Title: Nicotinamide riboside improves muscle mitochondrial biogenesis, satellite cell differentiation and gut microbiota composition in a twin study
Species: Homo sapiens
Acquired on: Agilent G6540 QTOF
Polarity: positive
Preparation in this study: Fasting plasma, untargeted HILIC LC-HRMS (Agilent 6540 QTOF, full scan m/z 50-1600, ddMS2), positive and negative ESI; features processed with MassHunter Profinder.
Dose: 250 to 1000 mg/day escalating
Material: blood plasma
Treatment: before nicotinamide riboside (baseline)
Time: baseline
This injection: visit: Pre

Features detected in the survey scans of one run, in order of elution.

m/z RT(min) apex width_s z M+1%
90.935 4.36 4.3e2 18 - -
225.124 4.36 4.3e2 6 - -
598.255 4.36 4.1e2 3 - -
192.066 4.37 2.2e3 2 - -
175.107 4.37 8.6e2 15 - -
446.136 4.37 7.2e2 5 - -
145.081 4.37 5.8e2 4 - -
160.075 4.37 4.5e2 3 - -
867.547 4.37 4.1e2 3 - -
115.086 4.38 1.3e3 4 - -
158.081 4.38 7.0e2 4 - -
571.460 4.38 7.0e2 26 - -
136.075 4.38 4.9e2 2 - -
153.102 4.39 4.2e2 9 - -
185.165 4.39 4.1e2 18 - -
193.142 4.40 7.1e2 26 - -
708.498 4.41 4.7e2 4 - -
266.223 4.42 6.0e2 20 - -
181.134 4.42 5.7e2 9 - -
262.253 4.42 5.5e2 7 - -
440.381 4.42 4.3e2 10 - -
365.345 4.42 3.9e2 10 - -
179.127 4.42 3.8e2 8 - -
224.176 4.42 3.8e2 7 - -
299.139 4.43 8.0e2 6 - -
282.278 4.43 5.4e2 16 - -
380.255 4.43 4.9e2 4 - -
311.314 4.44 8.7e2 6 - -
257.225 4.44 7.1e2 10 - -
664.456 4.44 7.1e2 28 - -
409.371 4.44 6.4e2 21 - -
141.102 4.44 5.0e2 9 - -
84.080 4.44 4.2e2 6 - -
109.076 4.45 7.0e2 20 - -
428.382 4.45 6.8e2 8 - -
628.498 4.45 5.5e2 18 - -
203.064 4.45 5.1e2 6 - -
538.537 4.45 4.4e2 34 - -
129.102 4.46 1.0e3 32 - -
336.316 4.46 6.8e2 9 - -
